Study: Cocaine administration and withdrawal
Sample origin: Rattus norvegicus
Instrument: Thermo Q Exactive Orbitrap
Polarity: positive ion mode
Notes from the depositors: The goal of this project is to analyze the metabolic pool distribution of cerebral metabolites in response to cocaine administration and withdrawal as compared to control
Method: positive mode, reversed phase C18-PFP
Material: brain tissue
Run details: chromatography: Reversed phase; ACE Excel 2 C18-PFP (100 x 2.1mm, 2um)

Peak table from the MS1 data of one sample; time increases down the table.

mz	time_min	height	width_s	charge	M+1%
146.2	0.51	8.3e5	4	-	-
154.9	0.51	1.5e5	4	-	-
138.2	0.53	2.6e5	4	-	-
166.8	0.54	6.3e5	4	-	-
232.9	0.54	1.5e5	4	-	-
121.1	0.54	1.4e5	4	-	-
180.9	0.54	1.2e5	5	-	-
123.0	0.55	7.7e6	4	1	14
150.9	0.55	4.0e6	4	1	15
218.8	0.55	1.2e6	4	-	-
105.1	0.55	1.1e6	3	1	15
136.9	0.55	7.8e5	4	-	-
103.3	0.55	6.2e5	3	-	-
164.9	0.55	4.0e5	4	-	-
219.9	0.55	3.7e5	4	-	-
178.9	0.55	2.4e5	4	-	-
119.1	0.55	2.3e5	3	-	-
234.7	0.55	2.2e5	3	1	21
149.0	0.55	1.4e5	4	-	-
304.4	0.55	1.2e5	3	-	-
139.0	0.56	5.3e5	4	1	5
220.9	0.56	3.9e5	4	1	20
133.0	0.56	3.7e5	4	-	-
166.2	0.56	3.1e5	3	-	-
89.2	0.56	2.7e5	3	-	-
234.0	0.56	1.2e5	2	-	-
147.2	0.57	2.0e6	2	1	9
168.9	0.61	5.9e5	3	-	-
191.0	0.61	4.8e5	2	-	-
107.1	0.61	4.4e5	3	-	-
207.0	0.61	3.2e5	3	-	-
274.9	0.61	2.2e5	2	-	-
342.8	0.61	1.8e5	2	-	-
494.7	0.61	1.5e5	2	1	24
326.8	0.61	1.5e5	2	-	-
243.0	0.61	1.4e5	2	-	-
358.8	0.61	1.3e5	2	-	-
290.9	0.61	1.3e5	2	-	-
410.8	0.61	1.2e5	2	-	-
213.2	0.62	4.1e5	2	-	-
194.1	0.62	3.8e5	2	-	-
197.2	0.62	2.0e5	1	-	-
178.2	0.62	1.7e5	3	-	-
128.1	0.62	1.5e5	1	-	-
296.9	0.62	1.2e5	2	-	-
175.2	0.63	8.8e6	1	1	8
156.2	0.63	2.4e6	1	1	8
222.1	0.63	5.8e5	1	1	13
164.1	0.63	2.7e5	1	1	10
180.1	0.63	1.5e5	1	-	-
114.2	0.63	1.4e5	2	-	-
246.3	0.63	1.2e5	1	-	-
104.2	0.64	1.6e6	2	1	9
206.2	0.64	3.8e5	1	-	-
318.2	0.64	1.3e5	1	1	28
90.2	0.64	9.0e6	2	1	4
367.2	0.64	9.8e5	1	1	13
106.2	0.64	9.2e5	2	-	-
133.2	0.64	5.6e5	1	-	-
142.1	0.64	5.1e5	2	1	18
329.8	0.64	3.4e5	2	1	32
324.9	0.64	2.5e5	1	-	-
126.2	0.64	2.5e5	2	-	-
309.0	0.64	1.8e5	2	-	-
134.2	0.64	1.5e5	2	-	-
292.9	0.64	1.4e5	1	-	-
339.1	0.64	1.3e5	2	1	32
215.1	0.64	1.3e5	1	-	-
184.1	0.65	1.0e7	2	1	6
147.1	0.65	8.6e6	2	-	-
216.1	0.65	5.0e5	3	1	11
399.0	0.65	2.5e5	1	1	17
189.2	0.65	1.6e5	3	1	19
441.2	0.65	1.4e5	2	-	-
120.2	0.65	1.3e6	2	-	-
277.1	0.65	1.5e5	1	-	-
162.2	0.66	6.3e6	1	1	10
258.2	0.66	4.9e6	3	1	8
132.2	0.66	3.9e5	2	-	-
148.1	0.67	7.0e6	2	1	6
207.9	0.67	1.4e5	2	-	-
306.9	0.67	1.3e5	2	-	-
198.1	0.67	8.7e5	3	1	10
327.7	0.67	2.2e5	2	-	-
121.2	0.68	6.6e5	2	1	5
334.8	0.68	4.5e5	2	1	12
349.9	0.68	3.2e5	2	1	15
374.8	0.68	1.4e5	2	-	-
166.1	0.68	1.3e6	2	1	8
170.1	0.68	6.0e5	3	1	11
169.2	0.68	5.2e5	3	-	-
357.0	0.68	2.3e5	2	1	16
248.1	0.68	2.1e5	2	1	11
367.8	0.68	1.9e5	2	1	15
188.0	0.68	1.8e5	3	-	-
241.1	0.68	1.4e5	2	1	11
285.9	0.69	1.1e6	2	1	8
278.9	0.69	7.8e5	2	1	14
205.2	0.69	3.0e5	4	-	-
285.1	0.69	2.5e5	3	-	-
